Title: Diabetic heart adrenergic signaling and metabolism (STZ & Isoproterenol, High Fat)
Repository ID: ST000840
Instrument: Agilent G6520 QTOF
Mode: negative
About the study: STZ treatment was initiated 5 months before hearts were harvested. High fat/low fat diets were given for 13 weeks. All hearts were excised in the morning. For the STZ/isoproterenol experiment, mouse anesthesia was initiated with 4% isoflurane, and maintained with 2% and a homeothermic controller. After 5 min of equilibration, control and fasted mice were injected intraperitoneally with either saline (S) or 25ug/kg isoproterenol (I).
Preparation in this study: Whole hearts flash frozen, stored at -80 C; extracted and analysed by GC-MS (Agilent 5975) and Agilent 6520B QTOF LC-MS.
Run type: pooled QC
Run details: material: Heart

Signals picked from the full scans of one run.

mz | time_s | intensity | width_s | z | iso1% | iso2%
206.005 | 569 | 1.6e3 | 18 | - | - | -
467.912 | 569 | 1.1e3 | 21 | - | - | -
641.017 | 569 | 1.0e3 | 6 | - | - | -
758.275 | 569 | 9.1e2 | 12 | - | - | -
915.524 | 569 | 8.2e2 | 41 | - | - | -
590.227 | 570 | 2.8e3 | 18 | 1 | 43 | -
260.966 | 570 | 2.0e3 | 21 | - | - | -
282.947 | 570 | 1.7e3 | 18 | - | - | -
520.979 | 570 | 1.4e3 | 16 | - | - | -
289.034 | 570 | 1.2e3 | 22 | - | - | -
248.960 | 570 | 1.2e3 | 11 | - | - | -
465.915 | 570 | 1.2e3 | 19 | - | - | -
429.104 | 570 | 1.0e3 | 15 | - | - | -
293.104 | 570 | 9.9e2 | 11 | - | - | -
578.936 | 570 | 8.6e2 | 14 | - | - | -
605.038 | 570 | 8.3e2 | 18 | - | - | -
103.033 | 571 | 3.6e3 | 19 | - | - | -
450.993 | 571 | 1.9e3 | 19 | - | - | -
463.021 | 571 | 1.7e3 | 9 | - | - | -
266.979 | 571 | 1.3e3 | 12 | - | - | -
472.973 | 571 | 1.3e3 | 15 | - | - | -
459.980 | 571 | 9.2e2 | 9 | - | - | -
312.986 | 572 | 3.5e3 | 22 | - | - | -
226.988 | 572 | 3.2e3 | 23 | - | - | -
284.944 | 572 | 1.2e3 | 16 | - | - | -
429.939 | 572 | 1.2e3 | 23 | - | - | -
503.014 | 572 | 1.0e3 | 11 | - | - | -
417.012 | 572 | 1.0e3 | 10 | - | - | -
431.939 | 572 | 9.2e2 | 11 | - | - | -
560.970 | 572 | 8.3e2 | 15 | - | - | -
455.010 | 573 | 1.7e3 | 19 | - | - | -
568.977 | 573 | 8.7e2 | 12 | - | - | -
264.982 | 574 | 3.6e3 | 25 | - | - | -
138.047 | 574 | 1.4e3 | 21 | - | - | -
327.217 | 574 | 1.2e3 | 84 | - | - | -
469.928 | 574 | 1.0e3 | 16 | - | - | -
322.936 | 574 | 9.8e2 | 8 | - | - | -
378.955 | 575 | 2.4e3 | 20 | - | - | -
411.971 | 575 | 1.5e3 | 19 | - | - | -
328.952 | 575 | 1.2e3 | 9 | - | - | -
636.183 | 575 | 8.5e2 | 38 | - | - | -
370.942 | 576 | 2.4e3 | 19 | - | - | -
388.908 | 576 | 2.0e3 | 18 | - | - | -
332.949 | 576 | 1.7e3 | 17 | - | - | -
390.906 | 576 | 1.4e3 | 16 | - | - | -
322.940 | 576 | 1.2e3 | 16 | - | - | -
306.983 | 576 | 8.7e2 | 24 | - | - | -
418.950 | 577 | 1.3e3 | 20 | - | - | -
494.867 | 577 | 1.1e3 | 13 | - | - | -
429.112 | 577 | 1.0e3 | 9 | - | - | -
446.862 | 577 | 8.4e2 | 37 | - | - | -
896.561 | 578 | 1.3e3 | 74 | - | - | -
229.959 | 578 | 1.3e3 | 27 | - | - | -
324.937 | 578 | 8.4e2 | 15 | - | - | -
484.918 | 578 | 8.4e2 | 14 | - | - | -
524.278 | 579 | 4.2e3 | 18 | 1 | 25 | -
436.912 | 579 | 1.7e3 | 22 | - | - | -
544.249 | 579 | 1.4e3 | 22 | - | - | -
328.957 | 579 | 1.3e3 | 21 | - | - | -
272.073 | 579 | 1.1e3 | 12 | - | - | -
517.933 | 579 | 1.0e3 | 14 | - | - | -
347.871 | 579 | 9.8e2 | 9 | - | - | -
428.898 | 579 | 9.7e2 | 22 | - | - | -
385.866 | 579 | 8.6e2 | 7 | - | - | -
99.000 | 579 | 8.4e2 | 29 | - | - | -
142.011 | 579 | 8.2e2 | 33 | - | - | -
222.919 | 580 | 1.6e3 | 18 | - | - | -
546.259 | 580 | 1.6e3 | 20 | 1 | 34 | -
544.244 | 580 | 1.1e3 | 13 | - | - | -
738.483 | 580 | 9.7e2 | 20 | - | - | -
541.112 | 580 | 9.6e2 | 11 | - | - | -
287.917 | 581 | 2.5e3 | 28 | - | - | -
829.462 | 581 | 1.1e3 | 13 | - | - | -
354.843 | 582 | 1.2e3 | 19 | - | - | -
375.912 | 582 | 1.2e3 | 16 | - | - | -
159.092 | 582 | 1.1e3 | 10 | - | - | -
208.016 | 582 | 1.1e3 | 9 | - | - | -
494.872 | 582 | 1.0e3 | 16 | - | - | -
405.137 | 583 | 2.6e3 | 43 | - | - | -
162.950 | 583 | 2.1e3 | 25 | - | - | -
476.905 | 583 | 1.3e3 | 20 | - | - | -
328.953 | 583 | 9.4e2 | 8 | - | - | -
262.914 | 583 | 8.4e2 | 16 | - | - | -
294.889 | 584 | 3.3e3 | 20 | - | - | -
248.882 | 584 | 1.7e3 | 28 | - | - | -
270.930 | 584 | 1.3e3 | 33 | - | - | -
395.882 | 584 | 1.3e3 | 19 | - | - | -
346.834 | 584 | 9.1e2 | 7 | - | - | -
440.841 | 584 | 8.5e2 | 6 | - | - | -
327.908 | 585 | 2.0e3 | 24 | - | - | -
334.881 | 585 | 1.8e3 | 18 | - | - | -
335.921 | 585 | 1.8e3 | 22 | - | - | -
392.840 | 585 | 1.5e3 | 21 | - | - | -
385.864 | 585 | 1.0e3 | 9 | - | - | -
806.464 | 585 | 9.9e2 | 5 | - | - | -
433.870 | 585 | 8.2e2 | 18 | - | - | -
393.879 | 586 | 1.6e3 | 21 | - | - | -
156.947 | 586 | 1.5e3 | 33 | - | - | -
204.903 | 586 | 1.0e3 | 17 | - | - | -
406.138 | 586 | 9.0e2 | 55 | - | - | -
180.917 | 587 | 3.4e3 | 31 | - | - | -
176.974 | 587 | 2.5e3 | 42 | - | - | -
352.847 | 587 | 2.4e3 | 22 | - | - | -
180.997 | 587 | 2.0e3 | 42 | - | - | -
269.952 | 587 | 1.8e3 | 27 | - | - | -
198.953 | 587 | 1.7e3 | 33 | - | - | -
345.874 | 587 | 1.5e3 | 31 | - | - | -
161.983 | 587 | 1.4e3 | 9 | - | - | -
329.913 | 587 | 1.2e3 | 21 | - | - | -
288.876 | 587 | 1.1e3 | 21 | - | - | -
387.868 | 587 | 1.1e3 | 5 | - | - | -
120.031 | 587 | 9.4e2 | 59 | - | - | -
542.875 | 587 | 9.4e2 | 16 | - | - | -
451.837 | 587 | 9.0e2 | 22 | - | - | -
465.104 | 587 | 8.9e2 | 30 | - | - | -
865.547 | 587 | 8.2e2 | 61 | 1 | 81 | -
233.035 | 587 | 8.2e2 | 6 | - | - | -
204.959 | 588 | 2.0e3 | 32 | - | - | -
164.969 | 588 | 1.5e3 | 33 | - | - | -
410.805 | 588 | 1.4e3 | 21 | - | - | -
286.877 | 589 | 2.7e3 | 23 | - | - | -
400.852 | 589 | 1.5e3 | 22 | - | - | -
208.009 | 589 | 1.2e3 | 15 | - | - | -
247.034 | 589 | 9.4e2 | 19 | - | - | -
289.920 | 590 | 1.6e3 | 19 | - | - | -
306.840 | 590 | 1.6e3 | 21 | - | - | -
166.000 | 590 | 1.5e3 | 21 | - | - | -
231.971 | 590 | 1.3e3 | 16 | - | - | -
458.808 | 590 | 1.1e3 | 21 | - | - | -
271.964 | 590 | 9.4e2 | 9 | - | - | -
186.028 | 590 | 9.3e2 | 17 | - | - | -
285.083 | 590 | 8.5e2 | 20 | - | - | -
246.967 | 590 | 2.2e3 | 34 | - | - | -
238.873 | 590 | 2.2e3 | 32 | - | - | -
790.504 | 590 | 1.4e3 | 31 | - | - | -
344.835 | 590 | 1.3e3 | 25 | - | - | -
251.019 | 590 | 1.1e3 | 17 | - | - | -
223.956 | 590 | 1.0e3 | 8 | - | - | -
304.843 | 591 | 2.4e3 | 27 | - | - | -
258.981 | 591 | 1.1e3 | 20 | - | - | -
118.962 | 591 | 9.6e2 | 29 | - | - | -
249.029 | 591 | 9.0e2 | 8 | - | - | -
453.836 | 591 | 8.6e2 | 20 | - | - | -
404.788 | 591 | 8.6e2 | 29 | - | - | -
153.019 | 592 | 3.9e3 | 19 | - | - | -
270.989 | 592 | 2.1e3 | 9 | - | - | -
116.960 | 593 | 3.4e3 | 53 | - | - | -
74.020 | 593 | 1.4e3 | 22 | - | - | -
832.511 | 593 | 1.2e3 | 45 | - | - | -
387.871 | 593 | 1.0e3 | 16 | - | - | -
216.027 | 593 | 8.3e2 | 13 | - | - | -
347.877 | 594 | 1.4e3 | 22 | - | - | -
465.097 | 594 | 8.2e2 | 5 | - | - | -
222.925 | 595 | 8.9e2 | 19 | - | - | -
161.985 | 596 | 2.6e3 | 23 | - | - | -
210.975 | 596 | 1.2e3 | 23 | - | - | -
364.796 | 596 | 1.1e3 | 18 | - | - | -
278.029 | 596 | 9.4e2 | 13 | - | - | -
316.937 | 596 | 8.9e2 | 16 | - | - | -
258.835 | 597 | 3.5e3 | 23 | - | - | -
207.058 | 597 | 2.7e3 | 28 | - | - | -
240.870 | 597 | 2.0e3 | 29 | - | - | -
635.184 | 597 | 1.3e3 | 80 | - | - | -
326.095 | 597 | 1.2e3 | 23 | - | - | -
362.800 | 597 | 1.2e3 | 25 | - | - | -
233.990 | 598 | 1.4e3 | 21 | - | - | -
256.839 | 600 | 3.5e3 | 24 | - | - | -
327.092 | 600 | 8.6e2 | 16 | - | - | -
188.994 | 601 | 3.3e3 | 21 | - | - | -
198.882 | 601 | 3.3e3 | 38 | - | - | -
126.000 | 601 | 3.0e3 | 12 | - | - | -
200.879 | 601 | 2.2e3 | 33 | - | - | -
301.046 | 601 | 1.3e3 | 19 | - | - | -
118.963 | 601 | 9.4e2 | 18 | - | - | -
890.510 | 601 | 9.1e2 | 41 | 1 | 68 | -
761.507 | 602 | 1.8e3 | 33 | - | - | -
991.921 | 602 | 9.0e2 | 84 | - | - | -
519.091 | 602 | 8.9e2 | 50 | - | - | -
637.184 | 602 | 8.5e2 | 68 | - | - | -
113.029 | 603 | 3.8e3 | 24 | - | - | -
239.912 | 603 | 8.4e2 | 41 | - | - | -
114.013 | 604 | 2.7e3 | 24 | - | - | -
250.822 | 604 | 1.8e3 | 32 | - | - | -
747.483 | 604 | 1.3e3 | 55 | - | - | -
190.994 | 604 | 1.2e3 | 16 | - | - | -
260.832 | 605 | 1.3e3 | 22 | - | - | -
355.827 | 605 | 1.3e3 | 31 | - | - | -
152.929 | 605 | 9.0e2 | 33 | - | - | -
421.209 | 606 | 2.6e3 | 37 | - | - | -
137.027 | 606 | 1.4e3 | 34 | - | - | -
314.796 | 607 | 1.1e3 | 17 | - | - | -
269.966 | 608 | 8.3e2 | 14 | - | - | -
181.999 | 609 | 2.9e3 | 19 | - | - | -
248.826 | 609 | 1.8e3 | 17 | - | - | -
357.823 | 609 | 1.7e3 | 28 | - | - | -
213.020 | 609 | 8.6e2 | 8 | - | - | -
197.798 | 610 | 1.1e3 | 14 | - | - | -
110.065 | 611 | 1.7e3 | 34 | - | - | -
872.534 | 611 | 1.4e3 | 33 | - | - | -
252.820 | 611 | 9.1e2 | 25 | - | - | -
658.552 | 612 | 8.1e2 | 81 | - | - | -
235.027 | 613 | 3.8e3 | 19 | - | - | -
359.822 | 613 | 8.9e2 | 27 | - | - | -
799.519 | 613 | 8.5e2 | 16 | - | - | -
441.115 | 614 | 4.1e3 | 29 | - | - | -
360.109 | 614 | 1.9e3 | 11 | - | - | -
217.017 | 614 | 9.8e2 | 16 | - | - | -
271.987 | 614 | 9.1e2 | 12 | - | - | -
790.498 | 615 | 1.6e3 | 21 | - | - | -
295.071 | 615 | 1.2e3 | 10 | - | - | -
846.459 | 616 | 1.3e3 | 23 | - | - | -
150.878 | 617 | 4.0e3 | 26 | - | - | -
132.911 | 617 | 1.3e3 | 32 | - | - | -
247.029 | 618 | 2.8e3 | 24 | - | - | -
214.030 | 618 | 2.7e3 | 10 | - | - | -
443.114 | 618 | 2.2e3 | 28 | 1 | 29 | -
325.018 | 618 | 1.2e3 | 27 | - | - | -
231.118 | 618 | 1.1e3 | 14 | - | - | -
217.019 | 618 | 1.0e3 | 13 | - | - | -
649.438 | 618 | 9.9e2 | 21 | 1 | 51 | -
282.240 | 618 | 8.5e2 | 10 | - | - | -
134.888 | 619 | 4.4e3 | 33 | - | - | -
251.099 | 619 | 3.1e3 | 9 | - | - | -
701.451 | 619 | 2.9e3 | 24 | 1 | 47 | -
928.489 | 619 | 2.9e3 | 27 | 1 | 45 | 36
703.479 | 619 | 1.4e3 | 24 | 1 | 60 | -
847.484 | 619 | 8.7e2 | 13 | - | - | -
705.490 | 619 | 8.7e2 | 12 | - | - | -
820.445 | 620 | 2.2e3 | 28 | - | - | -
136.884 | 620 | 1.9e3 | 35 | - | - | -
209.013 | 620 | 1.8e3 | 12 | - | - | -
215.023 | 620 | 1.7e3 | 21 | - | - | -
208.834 | 620 | 1.7e3 | 17 | - | - | -
96.915 | 620 | 1.1e3 | 25 | - | - | -
807.957 | 620 | 9.1e2 | 11 | - | - | -
212.828 | 620 | 8.8e2 | 21 | - | - | -
871.532 | 621 | 3.9e3 | 33 | - | - | -
272.783 | 621 | 2.0e3 | 16 | - | - | -
208.923 | 621 | 1.9e3 | 17 | - | - | -
135.022 | 621 | 1.6e3 | 13 | - | - | -
442.659 | 621 | 1.5e3 | 17 | - | - | -
822.443 | 621 | 1.2e3 | 31 | - | - | -
345.076 | 621 | 1.1e3 | 26 | - | - | -
265.126 | 621 | 1.1e3 | 15 | - | - | -
152.928 | 621 | 9.4e2 | 20 | - | - | -
229.071 | 621 | 8.5e2 | 9 | - | - | -
326.746 | 622 | 2.2e3 | 17 | - | - | -
818.541 | 622 | 2.0e3 | 190 | 1 | 59 | -
502.613 | 622 | 1.8e3 | 17 | - | - | -
444.657 | 622 | 1.8e3 | 18 | - | - | -
328.742 | 622 | 1.7e3 | 18 | - | - | -
986.446 | 622 | 1.7e3 | 25 | 1 | 65 | 51
154.872 | 622 | 1.6e3 | 26 | - | - | -
500.616 | 622 | 1.5e3 | 17 | - | - | -
504.611 | 622 | 1.5e3 | 17 | - | - | -
247.104 | 622 | 1.3e3 | 8 | - | - | -
249.024 | 622 | 1.3e3 | 26 | - | - | -
213.041 | 622 | 1.2e3 | 6 | - | - | -
562.568 | 622 | 1.2e3 | 15 | - | - | -
324.748 | 622 | 1.1e3 | 18 | - | - | -
210.921 | 622 | 8.6e2 | 15 | - | - | -
765.516 | 622 | 8.3e2 | 28 | - | - | -
271.992 | 622 | 8.2e2 | 12 | - | - | -
232.107 | 623 | 4.3e3 | 9 | 1 | 17 | -
444.655 | 623 | 1.8e3 | 20 | - | - | -
336.078 | 623 | 1.3e3 | 9 | - | - | -
367.227 | 623 | 1.2e3 | 24 | - | - | -
558.573 | 623 | 1.2e3 | 15 | - | - | -
446.655 | 623 | 1.1e3 | 19 | - | - | -
245.102 | 623 | 9.6e2 | 11 | - | - | -
174.072 | 623 | 9.2e2 | 4 | - | - | -
173.073 | 623 | 8.7e2 | 9 | - | - | -
232.108 | 624 | 3.8e3 | 8 | - | - | -
258.908 | 624 | 3.4e3 | 12 | - | - | -
127.038 | 624 | 2.1e3 | 5 | - | - | -
312.894 | 624 | 1.7e3 | 11 | - | - | -
560.571 | 624 | 1.7e3 | 15 | - | - | -
232.913 | 624 | 1.6e3 | 14 | - | - | -
790.494 | 624 | 1.6e3 | 16 | - | - | -
442.118 | 624 | 1.5e3 | 27 | - | - | -
330.740 | 624 | 1.0e3 | 17 | - | - | -
878.401 | 624 | 9.4e2 | 24 | - | - | -
330.906 | 624 | 8.9e2 | 13 | - | - | -
384.703 | 624 | 8.2e2 | 17 | - | - | -
152.875 | 625 | 4.3e3 | 26 | - | - | -
395.084 | 625 | 3.8e3 | 15 | 1 | 23 | -
926.490 | 625 | 3.3e3 | 25 | 1 | 57 | -
210.831 | 625 | 1.7e3 | 19 | - | - | -
984.446 | 625 | 1.7e3 | 18 | 1 | 56 | -
254.023 | 625 | 1.7e3 | 10 | - | - | -
160.052 | 625 | 1.6e3 | 7 | - | - | -
959.942 | 625 | 1.6e3 | 80 | - | - | -
217.106 | 625 | 1.6e3 | 13 | - | - | -
821.448 | 625 | 1.3e3 | 31 | - | - | -
394.088 | 625 | 1.2e3 | 11 | - | - | -
198.946 | 625 | 1.1e3 | 16 | - | - | -
386.699 | 625 | 1.1e3 | 12 | - | - | -
257.912 | 625 | 1.1e3 | 13 | - | - | -
701.165 | 625 | 1.0e3 | 9 | - | - | -
1044.404 | 625 | 9.4e2 | 20 | - | - | -
160.833 | 625 | 9.3e2 | 17 | - | - | -
283.059 | 626 | 2.5e3 | 9 | - | - | -
195.033 | 626 | 2.4e3 | 12 | - | - | -
304.082 | 626 | 2.0e3 | 8 | - | - | -
469.084 | 626 | 1.6e3 | 24 | - | - | -
967.482 | 626 | 1.0e3 | 54 | 1 | 74 | -
912.531 | 626 | 9.8e2 | 20 | - | - | -
144.039 | 626 | 8.7e2 | 6 | - | - | -
253.035 | 627 | 1.1e3 | 8 | - | - | -
270.963 | 628 | 4.6e3 | 5 | - | - | -
269.966 | 628 | 1.4e3 | 5 | - | - | -
1007.534 | 628 | 1.2e3 | 4 | 1 | 79 | -
197.798 | 628 | 9.9e2 | 17 | - | - | -
288.972 | 628 | 9.0e2 | 17 | - | - | -
205.001 | 628 | 8.8e2 | 9 | - | - | -
258.836 | 629 | 3.3e3 | 25 | - | - | -
256.839 | 629 | 3.0e3 | 29 | - | - | -
243.057 | 629 | 1.4e3 | 12 | - | - | -
314.798 | 629 | 1.1e3 | 10 | - | - | -
316.791 | 629 | 9.3e2 | 11 | - | - | -
198.882 | 630 | 3.3e3 | 36 | - | - | -
207.062 | 630 | 2.4e3 | 15 | - | - | -
200.879 | 630 | 2.2e3 | 35 | - | - | -
260.833 | 630 | 1.2e3 | 8 | - | - | -
316.794 | 630 | 9.0e2 | 25 | - | - | -
503.155 | 630 | 8.6e2 | 11 | - | - | -
314.794 | 630 | 8.5e2 | 10 | - | - | -
832.525 | 630 | 8.2e2 | 16 | - | - | -
176.034 | 631 | 2.8e3 | 16 | - | - | -
164.969 | 631 | 1.1e3 | 11 | - | - | -
364.797 | 631 | 1.0e3 | 24 | - | - | -
405.138 | 631 | 9.8e2 | 29 | - | - | -
404.788 | 631 | 9.3e2 | 22 | - | - | -
204.958 | 631 | 9.0e2 | 7 | - | - | -
228.920 | 632 | 3.1e3 | 40 | - | - | -
352.846 | 632 | 2.1e3 | 15 | - | - | -
362.801 | 632 | 1.3e3 | 28 | - | - | -
402.796 | 632 | 9.5e2 | 7 | - | - | -
180.917 | 633 | 3.3e3 | 44 | - | - | -
238.873 | 633 | 2.8e3 | 37 | - | - | -
352.848 | 633 | 2.3e3 | 28 | - | - | -
288.875 | 633 | 1.1e3 | 23 | - | - | -
180.995 | 633 | 9.8e2 | 9 | - | - | -
304.843 | 634 | 2.6e3 | 28 | - | - | -
286.877 | 634 | 2.5e3 | 26 | - | - | -
294.889 | 634 | 2.4e3 | 12 | - | - | -
190.984 | 634 | 2.2e3 | 17 | - | - | -
248.883 | 634 | 2.0e3 | 25 | - | - | -
240.870 | 634 | 1.9e3 | 48 | - | - | -
410.804 | 634 | 1.4e3 | 26 | - | - | -
167.031 | 634 | 1.3e3 | 12 | - | - | -
334.882 | 634 | 1.2e3 | 11 | - | - | -
392.838 | 634 | 1.2e3 | 27 | - | - | -
346.830 | 634 | 1.0e3 | 26 | - | - | -
354.841 | 634 | 8.6e2 | 13 | - | - | -
216.961 | 635 | 3.0e3 | 16 | - | - | -
400.852 | 635 | 1.0e3 | 25 | - | - | -
190.042 | 635 | 9.2e2 | 9 | - | - | -
306.840 | 636 | 1.6e3 | 25 | - | - | -
458.807 | 636 | 9.0e2 | 8 | - | - | -
116.018 | 637 | 3.3e3 | 17 | - | - | -
344.834 | 637 | 1.5e3 | 36 | - | - | -
214.946 | 637 | 1.3e3 | 16 | - | - | -
182.914 | 637 | 1.1e3 | 46 | - | - | -
280.969 | 637 | 1.0e3 | 10 | - | - | -
256.951 | 637 | 1.0e3 | 14 | - | - | -
412.800 | 637 | 9.9e2 | 22 | - | - | -
859.482 | 637 | 9.0e2 | 14 | 1 | 72 | -
72.988 | 637 | 8.5e2 | 15 | - | - | -
214.037 | 638 | 3.4e3 | 28 | - | - | -
206.983 | 638 | 1.4e3 | 16 | - | - | -
117.018 | 638 | 1.2e3 | 13 | - | - | -
150.991 | 639 | 3.3e3 | 17 | - | - | -
397.058 | 639 | 1.8e3 | 10 | - | - | -
208.950 | 639 | 1.6e3 | 10 | - | - | -
313.037 | 639 | 1.3e3 | 9 | - | - | -
166.942 | 639 | 1.3e3 | 20 | - | - | -
280.966 | 639 | 1.0e3 | 16 | - | - | -
202.034 | 640 | 2.9e3 | 8 | - | - | -
168.955 | 640 | 2.4e3 | 14 | - | - | -
244.990 | 640 | 2.0e3 | 11 | - | - | -
143.044 | 640 | 1.8e3 | 17 | - | - | -
172.014 | 640 | 1.4e3 | 15 | - | - | -
396.063 | 640 | 9.0e2 | 8 | - | - | -
130.044 | 641 | 1.6e3 | 11 | - | - | -
306.991 | 641 | 8.9e2 | 8 | - | - | -
271.988 | 641 | 8.9e2 | 21 | - | - | -
335.018 | 641 | 8.7e2 | 8 | - | - | -
129.010 | 642 | 4.5e3 | 23 | - | - | -
215.042 | 643 | 1.6e3 | 8 | - | - | -
135.035 | 643 | 1.0e3 | 11 | - | - | -
983.964 | 644 | 1.4e3 | 108 | - | - | -
134.039 | 644 | 1.1e3 | 21 | - | - | -
298.826 | 644 | 8.2e2 | 19 | - | - | -
137.027 | 646 | 3.5e3 | 9 | - | - | -
216.045 | 646 | 8.7e2 | 5 | - | - | -
279.056 | 647 | 3.1e3 | 7 | - | - | -
217.041 | 647 | 2.8e3 | 7 | - | - | -
286.050 | 647 | 2.0e3 | 6 | - | - | -
334.880 | 647 | 1.0e3 | 20 | - | - | -
